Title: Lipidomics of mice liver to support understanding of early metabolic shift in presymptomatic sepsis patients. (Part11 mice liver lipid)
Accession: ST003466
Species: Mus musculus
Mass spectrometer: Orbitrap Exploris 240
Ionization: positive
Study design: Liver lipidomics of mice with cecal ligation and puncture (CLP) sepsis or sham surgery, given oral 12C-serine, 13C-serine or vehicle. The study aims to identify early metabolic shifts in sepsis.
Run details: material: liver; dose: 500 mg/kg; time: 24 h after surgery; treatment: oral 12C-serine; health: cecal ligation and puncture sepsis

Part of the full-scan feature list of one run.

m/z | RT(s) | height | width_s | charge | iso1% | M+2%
790.249 | 802 | 3.5e5 | 5 | - | - | -
782.131 | 802 | 3.5e5 | 4 | - | - | -
791.584 | 802 | 3.3e5 | 5 | - | - | -
1213.147 | 802 | 3.1e5 | 5 | - | - | -
800.037 | 802 | 3.1e5 | 6 | - | - | -
997.544 | 802 | 2.7e5 | 6 | - | - | -
824.448 | 802 | 2.7e5 | 8 | - | - | -
996.941 | 802 | 2.4e5 | 5 | - | - | -
587.549 | 802 | 2.2e5 | 7 | - | - | -
1111.321 | 802 | 2.1e5 | 5 | - | - | -
802.632 | 803 | 1.3e6 | 6 | 1 | 46 | -
772.584 | 803 | 1.2e6 | 3 | 1 | 44 | -
1044.204 | 803 | 9.2e5 | 5 | 1 | 101 | 97
1100.267 | 803 | 8.3e5 | 5 | 1 | 79 | 81
853.635 | 803 | 4.6e5 | 3 | - | - | -
997.342 | 803 | 4.6e5 | 3 | - | - | -
997.141 | 803 | 3.5e5 | 5 | - | - | -
1227.406 | 803 | 3.5e5 | 5 | - | - | -
1242.168 | 803 | 3.3e5 | 4 | - | - | -
1256.677 | 803 | 3.3e5 | 5 | - | - | -
843.962 | 803 | 2.8e5 | 5 | - | - | -
1195.224 | 803 | 2.5e5 | 10 | 1 | 95 | -
1252.283 | 803 | 2.2e5 | 5 | - | - | -
361.366 | 803 | 1.9e5 | 14 | - | - | -
840.651 | 803 | 7.7e5 | 5 | 1 | 58 | -
1134.253 | 803 | 6.4e5 | 6 | 1 | 92 | -
748.621 | 803 | 4.9e5 | 5 | 1 | 52 | -
1009.153 | 803 | 4.4e5 | 6 | - | - | -
1020.558 | 803 | 3.9e5 | 6 | - | - | -
1190.315 | 803 | 3.6e5 | 5 | 1 | 105 | 100
791.697 | 803 | 3.3e5 | 6 | - | - | -
1073.234 | 803 | 3.3e5 | 5 | 1 | 95 | 53
1138.251 | 803 | 3.1e5 | 4 | - | - | -
1154.854 | 803 | 3.1e5 | 4 | - | - | -
1072.234 | 803 | 2.9e5 | 5 | - | - | -
653.512 | 803 | 2.8e5 | 3 | - | - | -
1256.428 | 803 | 2.7e5 | 6 | - | - | -
1271.440 | 803 | 2.2e5 | 6 | - | - | -
1088.249 | 803 | 1.7e5 | 3 | - | - | -
804.592 | 804 | 9.2e5 | 5 | - | - | -
690.603 | 804 | 8.8e5 | 8 | 1 | 46 | -
780.590 | 804 | 7.1e5 | 4 | 1 | 61 | -
704.619 | 804 | 6.4e5 | 5 | 1 | 38 | -
1032.167 | 804 | 3.8e5 | 7 | - | - | -
814.269 | 804 | 3.8e5 | 5 | - | - | -
804.488 | 804 | 2.8e5 | 5 | - | - | -
1020.157 | 804 | 2.7e5 | 5 | - | - | -
904.670 | 804 | 2.6e5 | 3 | - | - | -
833.615 | 804 | 2.5e5 | 7 | 3 | 118 | -
1009.350 | 804 | 2.5e5 | 5 | - | - | -
813.604 | 804 | 1.6e5 | 5 | - | - | -
744.207 | 805 | 4.7e5 | 3 | - | - | -
1020.358 | 805 | 4.1e5 | 5 | - | - | -
1031.965 | 805 | 3.4e5 | 4 | - | - | -
746.206 | 805 | 3.1e5 | 3 | - | - | -
1008.948 | 805 | 2.9e5 | 5 | - | - | -
666.577 | 805 | 2.5e5 | 7 | - | - | -
864.523 | 805 | 2.5e5 | 3 | - | - | -
1299.960 | 805 | 2.4e5 | 7 | 2 | 92 | -
1031.765 | 805 | 2.3e5 | 6 | 1 | 77 | -
1032.568 | 805 | 2.2e5 | 5 | - | - | -
862.975 | 805 | 2.2e5 | 5 | - | - | -
1008.546 | 805 | 2.1e5 | 7 | - | - | -
1257.181 | 805 | 2.1e5 | 4 | - | - | -
1285.200 | 805 | 1.9e5 | 4 | - | - | -
1043.774 | 805 | 4.3e5 | 5 | - | - | -
644.598 | 805 | 4.2e5 | 5 | - | - | -
872.648 | 805 | 3.8e5 | 4 | - | - | -
1020.758 | 805 | 3.7e5 | 8 | - | - | -
926.268 | 805 | 3.5e5 | 3 | - | - | -
1032.367 | 805 | 2.9e5 | 5 | - | - | -
863.142 | 805 | 2.8e5 | 7 | - | - | -
1270.939 | 805 | 2.4e5 | 5 | - | - | -
1020.958 | 805 | 2.3e5 | 5 | - | - | -
750.705 | 805 | 2.3e5 | 5 | - | - | -
717.683 | 805 | 2.3e5 | 6 | - | - | -
1055.584 | 805 | 2.2e5 | 7 | - | - | -
1194.221 | 805 | 1.9e5 | 11 | - | - | -
1285.950 | 805 | 1.7e5 | 5 | - | - | -
767.288 | 805 | 1.6e5 | 5 | - | - | -
1299.707 | 805 | 1.5e5 | 3 | 2 | 157 | -
629.512 | 806 | 8.2e5 | 5 | - | - | -
1043.572 | 806 | 3.4e5 | 6 | - | - | -
1066.792 | 806 | 3.0e5 | 4 | - | - | -
1055.182 | 806 | 3.0e5 | 7 | - | - | -
625.559 | 806 | 2.9e5 | 4 | - | - | -
1314.722 | 806 | 2.8e5 | 4 | - | - | -
742.271 | 806 | 2.7e5 | 6 | - | - | -
937.748 | 806 | 2.6e5 | 3 | 1 | 56 | -
882.490 | 806 | 2.6e5 | 6 | - | - | -
1329.232 | 806 | 2.4e5 | 5 | - | - | -
649.517 | 806 | 2.4e5 | 3 | - | - | -
1314.469 | 806 | 2.3e5 | 6 | - | - | -
1055.784 | 806 | 2.1e5 | 6 | - | - | -
759.141 | 806 | 2.0e5 | 5 | - | - | -
1078.800 | 806 | 2.0e5 | 5 | - | - | -
882.323 | 806 | 2.0e5 | 7 | - | - | -
1054.982 | 806 | 1.9e5 | 5 | - | - | -
214.918 | 806 | 1.5e5 | 11 | - | - | -
1055.383 | 807 | 4.2e5 | 3 | - | - | -
1078.600 | 807 | 2.9e5 | 6 | - | - | -
891.998 | 807 | 2.9e5 | 5 | - | - | -
866.664 | 807 | 2.8e5 | 5 | - | - | -
1066.992 | 807 | 2.7e5 | 4 | - | - | -
1078.400 | 807 | 2.6e5 | 5 | - | - | -
1067.191 | 807 | 2.5e5 | 5 | - | - | -
1329.481 | 807 | 2.3e5 | 4 | - | - | -
1067.394 | 807 | 2.2e5 | 3 | - | - | -
1066.591 | 807 | 2.1e5 | 4 | - | - | -
872.983 | 807 | 1.9e5 | 7 | - | - | -
1343.490 | 807 | 1.8e5 | 5 | - | - | -
676.552 | 807 | 3.5e5 | 3 | 1 | 47 | -
784.017 | 807 | 2.8e5 | 5 | - | - | -
901.838 | 807 | 2.4e5 | 5 | - | - | -
220.935 | 807 | 2.1e5 | 13 | - | - | -
892.335 | 807 | 1.8e5 | 4 | - | - | -
1090.610 | 807 | 1.8e5 | 5 | - | - | -
767.433 | 807 | 1.5e5 | 4 | - | - | -
1343.742 | 807 | 1.4e5 | 5 | - | - | -
1090.409 | 808 | 3.4e5 | 4 | - | - | -
872.817 | 808 | 2.9e5 | 7 | - | - | -
1101.818 | 808 | 2.9e5 | 5 | - | - | -
1113.224 | 808 | 2.7e5 | 5 | - | - | -
1102.018 | 808 | 2.6e5 | 4 | - | - | -
774.636 | 808 | 2.5e5 | 7 | - | - | -
911.346 | 808 | 2.4e5 | 3 | 3 | 99 | -
767.147 | 808 | 2.4e5 | 4 | - | - | -
783.872 | 808 | 2.3e5 | 4 | - | - | -
1078.198 | 808 | 2.2e5 | 3 | - | - | -
282.905 | 808 | 2.1e5 | 13 | - | - | -
626.536 | 808 | 2.1e5 | 3 | 1 | 57 | -
911.513 | 808 | 2.0e5 | 4 | - | - | -
1079.002 | 808 | 1.9e5 | 4 | - | - | -
1090.007 | 808 | 1.8e5 | 6 | - | - | -
242.121 | 808 | 1.7e5 | 11 | - | - | -
848.274 | 808 | 1.7e5 | 3 | 1 | 65 | -
1372.765 | 808 | 1.5e5 | 3 | - | - | -
424.363 | 808 | 1.5e5 | 11 | - | - | -
1012.267 | 809 | 8.3e5 | 4 | 1 | 88 | 86
786.307 | 809 | 4.7e5 | 3 | 1 | 68 | 48
990.185 | 809 | 4.5e5 | 3 | 1 | 87 | -
606.583 | 809 | 3.3e5 | 3 | 1 | 52 | -
580.567 | 809 | 3.2e5 | 4 | 1 | 48 | -
602.548 | 809 | 3.1e5 | 4 | 1 | 47 | -
628.565 | 809 | 2.8e5 | 4 | 1 | 48 | -
1113.624 | 809 | 2.8e5 | 4 | - | - | -
792.165 | 809 | 2.1e5 | 3 | - | - | -
792.021 | 809 | 2.0e5 | 4 | - | - | -
931.026 | 809 | 1.7e5 | 5 | - | - | -
1358.001 | 809 | 1.7e5 | 4 | 2 | 107 | -
800.314 | 809 | 1.7e5 | 3 | - | - | -
1102.213 | 809 | 1.6e5 | 4 | - | - | -
562.555 | 809 | 1.6e5 | 3 | - | - | -
921.688 | 809 | 1.6e5 | 4 | - | - | -
800.599 | 809 | 1.5e5 | 5 | - | - | -
742.414 | 809 | 1.5e5 | 5 | - | - | -
1387.275 | 809 | 1.4e5 | 3 | - | - | -
1040.299 | 809 | 1.4e6 | 4 | 1 | 98 | 87
1026.283 | 809 | 5.0e5 | 3 | 1 | 93 | 75
1005.167 | 809 | 4.0e5 | 4 | 1 | 89 | 86
1090.208 | 809 | 3.6e5 | 5 | - | - | -
989.186 | 809 | 3.6e5 | 5 | - | - | -
1101.615 | 809 | 2.6e5 | 4 | - | - | -
940.535 | 809 | 2.2e5 | 3 | - | - | -
930.859 | 809 | 2.2e5 | 4 | - | - | -
1113.425 | 809 | 2.2e5 | 4 | - | - | -
901.669 | 809 | 2.1e5 | 5 | - | - | -
967.212 | 809 | 2.1e5 | 3 | 1 | 89 | 81
940.367 | 809 | 1.8e5 | 3 | - | - | -
792.306 | 809 | 1.8e5 | 4 | - | - | -
1113.827 | 809 | 1.7e5 | 4 | - | - | -
1402.035 | 809 | 1.7e5 | 3 | - | - | -
921.519 | 809 | 1.4e5 | 4 | - | - | -
1101.413 | 809 | 1.4e5 | 4 | - | - | -
959.881 | 810 | 2.7e5 | 4 | - | - | -
1125.032 | 810 | 2.5e5 | 5 | - | - | -
1136.439 | 810 | 2.0e5 | 3 | - | - | -
825.187 | 810 | 1.7e5 | 3 | - | - | -
1148.049 | 810 | 1.7e5 | 3 | - | - | -
808.750 | 810 | 1.7e5 | 4 | - | - | -
825.474 | 810 | 1.6e5 | 4 | - | - | -
569.433 | 811 | 5.8e5 | 9 | 1 | 41 | -
620.598 | 811 | 4.0e5 | 5 | 1 | 33 | -
1136.642 | 811 | 3.8e5 | 5 | - | - | -
1136.842 | 811 | 2.2e5 | 4 | - | - | -
1125.234 | 811 | 2.1e5 | 4 | - | - | -
850.669 | 811 | 2.1e5 | 5 | 1 | 46 | -
278.893 | 811 | 2.0e5 | 8 | - | - | -
950.543 | 811 | 2.0e5 | 3 | - | - | -
1159.857 | 811 | 2.0e5 | 4 | - | - | -
642.579 | 811 | 1.9e5 | 3 | - | - | -
1124.833 | 811 | 1.7e5 | 5 | - | - | -
969.555 | 811 | 1.6e5 | 5 | - | - | -
238.099 | 811 | 1.5e5 | 7 | - | - | -
548.504 | 811 | 1.3e6 | 12 | 1 | 39 | -
624.556 | 811 | 7.0e5 | 4 | - | - | -
576.535 | 811 | 4.5e5 | 9 | 1 | 43 | -
824.653 | 811 | 4.3e5 | 8 | - | - | -
630.515 | 811 | 3.9e5 | 5 | - | - | -
645.486 | 811 | 3.8e5 | 3 | - | - | -
817.189 | 811 | 3.3e5 | 3 | - | - | -
988.903 | 811 | 2.3e5 | 3 | - | - | -
1160.058 | 811 | 2.2e5 | 3 | - | - | -
950.374 | 811 | 2.2e5 | 4 | - | - | -
475.414 | 811 | 2.1e5 | 8 | - | - | -
980.332 | 811 | 1.9e5 | 3 | - | - | -
1250.285 | 811 | 1.6e5 | 3 | - | - | -
714.603 | 812 | 1.0e6 | 4 | 1 | 52 | -
728.619 | 812 | 7.0e5 | 4 | 1 | 55 | -
683.501 | 812 | 5.4e5 | 5 | - | - | -
952.300 | 812 | 5.1e5 | 3 | 1 | 79 | 74
668.531 | 812 | 4.4e5 | 4 | - | - | -
338.342 | 812 | 3.5e5 | 24 | - | - | -
563.444 | 812 | 3.4e5 | 4 | - | - | -
1171.467 | 812 | 3.0e5 | 3 | - | - | -
801.685 | 812 | 3.0e5 | 4 | 1 | 64 | -
981.335 | 812 | 2.2e5 | 3 | - | - | -
742.634 | 812 | 1.8e5 | 3 | - | - | -
540.447 | 812 | 1.7e5 | 10 | - | - | -
1183.276 | 812 | 1.7e5 | 3 | - | - | -
226.952 | 812 | 1.4e5 | 8 | - | - | -
614.551 | 813 | 3.1e5 | 4 | 1 | 48 | -
523.451 | 813 | 2.6e5 | 4 | - | - | -
730.574 | 813 | 1.6e5 | 3 | - | - | -
685.436 | 813 | 7.8e5 | 27 | 1 | 49 | 18
712.586 | 813 | 5.2e5 | 4 | 1 | 68 | -
717.542 | 813 | 4.7e5 | 4 | 1 | 51 | -
733.514 | 813 | 2.7e5 | 3 | - | - | -
723.532 | 814 | 8.9e5 | 66 | - | - | -
1024.379 | 814 | 8.3e5 | 3 | - | - | -
1023.380 | 814 | 6.9e5 | 2 | - | - | -
994.347 | 814 | 4.5e5 | 3 | - | - | -
655.527 | 814 | 4.5e5 | 3 | 1 | 43 | -
1008.351 | 814 | 4.4e5 | 3 | - | - | -
996.346 | 814 | 4.3e5 | 3 | - | - | -
989.244 | 814 | 4.0e5 | 3 | - | - | -
650.571 | 814 | 4.0e5 | 3 | - | - | -
701.409 | 814 | 3.6e5 | 18 | 1 | 60 | -
1138.252 | 814 | 3.3e5 | 2 | - | - | -
984.723 | 814 | 2.2e5 | 5 | - | - | -
258.098 | 814 | 2.1e5 | 11 | - | - | -
283.175 | 814 | 1.6e5 | 10 | - | - | -
982.257 | 815 | 1.5e6 | 4 | 1 | 81 | -
693.540 | 815 | 1.1e6 | 7 | - | - | -
1136.253 | 815 | 8.9e5 | 5 | - | - | -
971.641 | 815 | 3.5e5 | 6 | - | - | -
716.617 | 815 | 3.0e5 | 3 | - | - | -
964.780 | 815 | 2.8e5 | 11 | - | - | -
897.634 | 815 | 1.1e6 | 5 | 1 | 76 | -
780.589 | 815 | 1.1e6 | 3 | 1 | 53 | -
951.637 | 815 | 9.5e5 | 3 | - | - | -
426.320 | 815 | 8.5e5 | 5 | 2 | 60 | -
933.633 | 815 | 4.8e5 | 5 | - | - | -
883.649 | 815 | 3.6e5 | 5 | - | - | -
760.585 | 815 | 3.4e5 | 27 | - | - | -
836.168 | 816 | 1.5e6 | 4 | - | - | -
965.622 | 816 | 6.1e5 | 5 | 1 | 55 | -
694.598 | 816 | 5.2e5 | 5 | - | - | -
920.642 | 816 | 4.8e5 | 4 | - | - | -
709.617 | 816 | 4.7e5 | 5 | - | - | -
227.450 | 816 | 4.3e5 | 4 | - | - | -
965.785 | 816 | 4.0e5 | 6 | - | - | -
203.424 | 816 | 3.3e5 | 3 | - | - | -
864.644 | 816 | 3.0e5 | 6 | - | - | -
720.872 | 816 | 2.9e5 | 6 | - | - | -
610.184 | 816 | 2.9e5 | 43 | - | - | -
203.086 | 817 | 1.6e6 | 4 | - | - | -
822.658 | 817 | 1.4e6 | 3 | 2 | 96 | -
709.514 | 817 | 1.3e6 | 41 | 1 | 56 | -
1229.500 | 817 | 1.1e6 | 3 | - | - | -
680.581 | 817 | 8.0e5 | 4 | - | - | -
1187.351 | 817 | 7.7e5 | 5 | - | - | -
657.506 | 817 | 7.4e5 | 4 | 1 | 64 | -
1167.255 | 817 | 7.4e5 | 5 | 1 | 109 | -
866.651 | 817 | 6.5e5 | 3 | 2 | 86 | -
708.614 | 817 | 4.8e5 | 5 | - | - | -
833.661 | 817 | 4.6e5 | 4 | - | - | -
811.609 | 817 | 4.2e5 | 5 | - | - | -
610.624 | 817 | 3.9e5 | 13 | - | - | -
445.121 | 817 | 3.6e5 | 7 | - | - | -
877.639 | 817 | 1.4e6 | 5 | 1 | 54 | 32
790.632 | 817 | 9.8e5 | 4 | - | - | -
819.651 | 817 | 8.2e5 | 3 | 2 | 89 | -
1216.992 | 817 | 7.5e5 | 3 | - | - | -
413.312 | 817 | 6.2e5 | 4 | - | - | -
800.653 | 817 | 5.5e5 | 5 | - | - | -
939.609 | 817 | 4.3e5 | 5 | - | - | -
572.436 | 817 | 3.5e5 | 5 | - | - | -
1404.173 | 818 | 1.5e6 | 3 | - | - | -
838.628 | 818 | 8.9e5 | 3 | 1 | 69 | 41
871.621 | 818 | 8.7e5 | 4 | - | - | -
673.480 | 818 | 6.9e5 | 5 | - | - | -
894.627 | 818 | 6.5e5 | 6 | - | - | -
1137.251 | 818 | 6.3e5 | 9 | 1 | 66 | -
925.271 | 818 | 1.2e6 | 4 | - | - | -
1134.253 | 818 | 9.1e5 | 9 | 1 | 93 | -
814.285 | 818 | 7.9e5 | 3 | - | - | -
371.240 | 818 | 6.0e5 | 9 | - | - | -
659.483 | 818 | 4.3e5 | 3 | - | - | -
569.514 | 818 | 2.7e5 | 3 | - | - | -
945.625 | 818 | 2.4e5 | 3 | - | - | -
783.573 | 818 | 2.2e5 | 4 | - | - | -
678.567 | 819 | 8.4e5 | 6 | 1 | 45 | -
628.588 | 819 | 7.9e5 | 3 | 1 | 65 | -
815.285 | 819 | 7.1e5 | 3 | - | - | -
1192.312 | 819 | 5.2e5 | 5 | 1 | 54 | -
817.282 | 819 | 3.4e5 | 3 | - | - | -
653.467 | 819 | 3.3e5 | 3 | - | - | -
706.598 | 819 | 2.4e5 | 4 | - | - | -
699.494 | 819 | 2.3e5 | 3 | - | - | -
753.559 | 820 | 1.7e5 | 5 | - | - | -
842.663 | 820 | 6.8e5 | 7 | 1 | 44 | -
684.239 | 820 | 4.2e5 | 3 | 1 | 54 | -
742.633 | 820 | 2.4e5 | 4 | - | - | -
646.576 | 820 | 1.7e5 | 3 | - | - | -
698.593 | 820 | 1.5e5 | 10 | - | - | -
714.603 | 821 | 9.0e5 | 5 | 1 | 52 | -
719.559 | 821 | 8.2e5 | 5 | 1 | 40 | -
742.281 | 821 | 3.8e5 | 4 | 1 | 67 | -
735.532 | 821 | 2.8e5 | 4 | - | - | -
1386.194 | 821 | 2.3e5 | 8 | 1 | 99 | -
1228.007 | 822 | 5.4e5 | 4 | 1 | 93 | -
1388.192 | 822 | 3.4e5 | 4 | 1 | 84 | 67
1442.257 | 822 | 2.5e5 | 5 | 1 | 114 | -
639.659 | 822 | 1.8e5 | 7 | - | - | -
992.739 | 822 | 1.7e5 | 4 | - | - | -
236.168 | 822 | 1.6e5 | 7 | - | - | -
753.486 | 822 | 1.4e5 | 3 | - | - | -
313.274 | 822 | 1.5e6 | 4 | 1 | 26 | -
679.481 | 822 | 8.0e5 | 4 | - | - | -
675.471 | 822 | 4.5e5 | 4 | 1 | 35 | -
964.779 | 822 | 4.3e5 | 14 | - | - | -
626.572 | 822 | 3.3e5 | 3 | - | - | -
745.548 | 822 | 3.0e5 | 5 | - | - | -
686.550 | 822 | 2.9e5 | 3 | - | - | -
702.488 | 822 | 2.9e5 | 7 | 1 | 48 | -
936.749 | 822 | 2.8e5 | 8 | - | - | -
710.395 | 822 | 2.3e5 | 13 | - | - | -
978.759 | 822 | 2.2e5 | 8 | - | - | -
1074.306 | 822 | 1.8e5 | 9 | - | - | -
936.567 | 822 | 1.6e5 | 5 | - | - | -
993.814 | 822 | 1.5e5 | 14 | - | - | -
475.415 | 822 | 1.5e5 | 5 | - | - | -
718.634 | 823 | 7.1e5 | 5 | 1 | 51 | -
747.469 | 823 | 5.7e5 | 4 | 1 | 40 | -
684.203 | 823 | 4.1e5 | 45 | - | - | -
892.680 | 823 | 3.9e5 | 5 | 1 | 71 | -
815.455 | 823 | 2.9e5 | 3 | - | - | -
613.461 | 823 | 2.6e5 | 3 | - | - | -
646.475 | 823 | 1.6e5 | 14 | - | - | -
1297.144 | 824 | 4.7e5 | 3 | 1 | 79 | 79
341.305 | 824 | 4.4e5 | 4 | - | - | -
523.451 | 824 | 2.7e5 | 6 | - | - | -
541.461 | 824 | 2.4e5 | 4 | - | - | -
760.645 | 824 | 2.1e5 | 5 | - | - | -
425.363 | 824 | 1.7e5 | 8 | - | - | -
1020.844 | 824 | 1.5e5 | 16 | - | - | -
688.584 | 824 | 1.0e6 | 3 | 1 | 58 | -
1288.065 | 824 | 9.7e5 | 3 | 1 | 102 | 37
704.582 | 824 | 5.4e5 | 4 | 1 | 39 | -
866.663 | 824 | 4.6e5 | 3 | 1 | 36 | -
1352.205 | 824 | 4.1e5 | 3 | 1 | 123 | -
1296.144 | 824 | 3.1e5 | 3 | - | - | -
746.629 | 824 | 2.0e5 | 4 | - | - | -
742.620 | 824 | 1.9e5 | 5 | - | - | -
543.340 | 824 | 1.7e5 | 21 | - | - | -
498.451 | 824 | 1.5e5 | 7 | - | - | -
473.378 | 824 | 1.5e5 | 5 | - | - | -
339.289 | 825 | 1.6e6 | 7 | 1 | 29 | -
693.568 | 825 | 1.3e6 | 4 | 1 | 43 | -
981.334 | 825 | 7.8e5 | 3 | 1 | 66 | 48
980.333 | 825 | 6.9e5 | 3 | - | - | -
841.472 | 825 | 2.4e5 | 6 | - | - | -
686.203 | 825 | 2.1e5 | 40 | - | - | -
764.639 | 825 | 1.8e5 | 5 | - | - | -
652.588 | 825 | 1.8e5 | 3 | - | - | -
674.608 | 825 | 1.7e5 | 6 | - | - | -
744.673 | 825 | 1.5e5 | 3 | - | - | -
694.634 | 826 | 1.7e6 | 4 | 1 | 37 | 15
621.546 | 826 | 1.3e6 | 4 | 1 | 44 | -
711.515 | 826 | 7.2e5 | 5 | 1 | 63 | -
705.497 | 826 | 6.4e5 | 4 | 1 | 68 | 34
954.301 | 826 | 5.4e5 | 4 | 1 | 48 | 19
701.485 | 826 | 5.3e5 | 3 | - | - | -
953.302 | 826 | 5.3e5 | 4 | - | - | -
952.301 | 826 | 5.0e5 | 3 | - | - | -
728.500 | 826 | 4.4e5 | 5 | 1 | 64 | -
773.485 | 826 | 4.0e5 | 4 | - | - | -
1190.313 | 826 | 3.2e5 | 4 | - | - | -
704.516 | 826 | 2.4e5 | 7 | - | - | -
623.501 | 826 | 2.2e5 | 6 | - | - | -
968.315 | 826 | 2.2e5 | 5 | 1 | 85 | -
1281.043 | 826 | 2.0e5 | 3 | - | - | -
733.544 | 826 | 2.0e5 | 3 | - | - | -
282.905 | 826 | 2.0e5 | 16 | - | - | -
779.501 | 826 | 1.8e5 | 3 | - | - | -
716.643 | 826 | 1.4e5 | 3 | - | - | -
1236.175 | 826 | 1.3e6 | 8 | - | - | -
1241.177 | 826 | 3.8e5 | 8 | 1 | 53 | -
690.567 | 826 | 2.4e5 | 3 | - | - | -
